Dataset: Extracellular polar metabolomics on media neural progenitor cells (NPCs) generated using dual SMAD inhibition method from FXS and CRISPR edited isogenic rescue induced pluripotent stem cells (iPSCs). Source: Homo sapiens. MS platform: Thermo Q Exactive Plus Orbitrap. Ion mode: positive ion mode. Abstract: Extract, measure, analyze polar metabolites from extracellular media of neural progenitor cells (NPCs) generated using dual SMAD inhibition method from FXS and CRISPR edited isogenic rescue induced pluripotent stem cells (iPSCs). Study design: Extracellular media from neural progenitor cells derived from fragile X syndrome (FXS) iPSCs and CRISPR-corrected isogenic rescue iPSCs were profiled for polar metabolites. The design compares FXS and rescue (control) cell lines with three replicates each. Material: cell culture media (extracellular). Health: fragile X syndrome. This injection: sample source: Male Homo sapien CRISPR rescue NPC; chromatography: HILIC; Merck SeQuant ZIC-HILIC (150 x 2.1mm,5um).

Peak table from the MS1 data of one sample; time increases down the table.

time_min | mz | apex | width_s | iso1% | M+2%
14.24 | 180.044 | 5.7e4 | 69 | - | -
14.24 | 174.112 | 3.6e4 | 12 | - | -
14.24 | 108.081 | 3.4e4 | 23 | - | -
14.24 | 167.107 | 3.0e4 | 13 | - | -
14.26 | 172.169 | 4.4e4 | 84 | - | -
14.26 | 179.139 | 3.4e4 | 20 | - | -
14.26 | 75.058 | 3.3e4 | 9 | - | -
14.29 | 142.050 | 4.4e4 | 10 | - | -
14.31 | 90.080 | 3.5e4 | 41 | - | -
14.33 | 97.029 | 3.7e4 | 17 | - | -
14.33 | 192.113 | 3.3e4 | 16 | - | -
14.36 | 105.099 | 8.5e4 | 16 | - | -
14.36 | 157.028 | 4.7e4 | 67 | - | -
14.36 | 218.984 | 4.4e4 | 41 | - | -
14.36 | 140.959 | 3.9e4 | 14 | - | -
14.36 | 268.089 | 3.4e4 | 14 | - | -
14.36 | 100.025 | 3.4e4 | 23 | - | -
14.38 | 360.149 | 5.1e4 | 19 | - | -
14.38 | 71.061 | 3.6e4 | 19 | - | -
14.38 | 221.074 | 3.5e4 | 25 | - | -
14.41 | 195.134 | 4.3e4 | 14 | - | -
14.41 | 279.101 | 4.2e4 | 88 | - | -
14.41 | 297.960 | 4.2e4 | 74 | - | -
14.43 | 122.096 | 5.2e4 | 45 | - | -
14.43 | 123.060 | 5.2e4 | 14 | - | -
14.43 | 148.144 | 4.8e4 | 54 | - | -
14.43 | 215.157 | 4.6e4 | 84 | - | -
14.43 | 155.990 | 3.9e4 | 9 | - | -
14.43 | 241.179 | 3.5e4 | 19 | - | -
14.43 | 170.117 | 3.4e4 | 13 | - | -
14.43 | 375.997 | 3.3e4 | 16 | - | -
14.46 | 126.103 | 3.2e5 | 22 | - | -
14.46 | 203.223 | 3.8e4 | 19 | - | -
14.46 | 123.079 | 3.4e4 | 13 | - | -
14.46 | 206.102 | 3.4e4 | 6 | - | -
14.46 | 200.092 | 3.2e4 | 16 | - | -
14.48 | 116.118 | 4.7e4 | 104 | - | -
14.48 | 122.060 | 4.5e4 | 14 | - | -
14.48 | 206.067 | 4.3e4 | 26 | - | -
14.48 | 107.070 | 3.4e4 | 9 | - | -
14.50 | 118.082 | 7.5e4 | 42 | - | -
14.50 | 100.040 | 4.7e4 | 19 | - | -
14.50 | 176.118 | 3.9e4 | 12 | - | -
14.50 | 128.082 | 3.8e4 | 23 | - | -
14.50 | 229.166 | 3.6e4 | 16 | - | -
14.50 | 198.112 | 3.1e4 | 9 | - | -
14.50 | 118.092 | 2.8e4 | 9 | - | -
14.53 | 140.021 | 4.2e4 | 32 | - | -
14.53 | 174.149 | 4.0e4 | 9 | - | -
14.53 | 399.013 | 4.0e4 | 26 | - | -
14.53 | 164.070 | 3.7e4 | 51 | - | -
14.53 | 162.929 | 3.1e4 | 7 | - | -
14.55 | 191.081 | 4.3e4 | 6 | - | -
14.55 | 202.921 | 4.1e4 | 90 | - | -
14.55 | 140.997 | 3.6e4 | 35 | - | -
14.55 | 149.096 | 3.2e4 | 12 | - | -
14.55 | 143.048 | 3.0e4 | 27 | - | -
14.55 | 150.055 | 3.0e4 | 9 | - | -
14.58 | 142.948 | 4.9e4 | 80 | - | -
14.58 | 171.959 | 4.0e4 | 22 | - | -
14.58 | 142.050 | 3.7e4 | 7 | - | -
14.58 | 202.155 | 3.6e4 | 14 | - | -
14.60 | 105.106 | 7.9e4 | 26 | - | -
14.60 | 97.084 | 5.1e4 | 33 | - | -
14.60 | 123.060 | 4.7e4 | 20 | - | -
14.60 | 117.066 | 4.4e4 | 12 | - | -
14.60 | 248.196 | 4.4e4 | 33 | - | -
14.60 | 212.105 | 3.8e4 | 9 | - | -
14.60 | 175.108 | 3.6e4 | 16 | - | -
14.62 | 123.059 | 9.1e4 | 13 | - | -
14.62 | 178.086 | 3.8e4 | 56 | - | -
14.62 | 113.090 | 2.9e4 | 13 | - | -
14.65 | 195.134 | 3.3e4 | 9 | - | -
14.67 | 126.103 | 3.2e5 | 23 | - | -
14.67 | 131.129 | 3.9e4 | 23 | - | -
14.67 | 259.950 | 3.6e4 | 32 | - | -
14.67 | 370.981 | 3.4e4 | 22 | - | -
14.67 | 154.122 | 3.2e4 | 26 | - | -
14.72 | 124.059 | 4.5e5 | 107 | - | -
14.72 | 117.139 | 4.8e4 | 43 | - | -
14.72 | 213.094 | 3.8e4 | 28 | - | -
14.72 | 167.106 | 3.6e4 | 23 | - | -
14.72 | 186.076 | 3.5e4 | 17 | - | -
14.72 | 179.081 | 3.5e4 | 12 | - | -
14.72 | 145.019 | 3.3e4 | 10 | - | -
14.72 | 105.115 | 3.2e4 | 13 | - | -
14.74 | 278.994 | 5.0e4 | 148 | - | -
14.74 | 164.107 | 3.5e4 | 10 | - | -
14.77 | 383.217 | 5.0e4 | 124 | - | -
14.77 | 210.133 | 3.9e4 | 16 | - | -
14.79 | 215.157 | 5.2e4 | 75 | - | -
14.79 | 133.134 | 4.3e4 | 10 | - | -
14.79 | 165.068 | 4.1e4 | 14 | - | -
14.79 | 170.117 | 3.8e4 | 16 | - | -
14.79 | 142.142 | 3.8e4 | 35 | - | -
14.79 | 136.950 | 3.1e4 | 14 | - | -
14.82 | 91.054 | 1.1e5 | 20 | - | -
14.82 | 240.142 | 3.6e4 | 26 | - | -
14.82 | 113.103 | 3.2e4 | 14 | - | -
14.82 | 167.093 | 2.8e4 | 6 | - | -
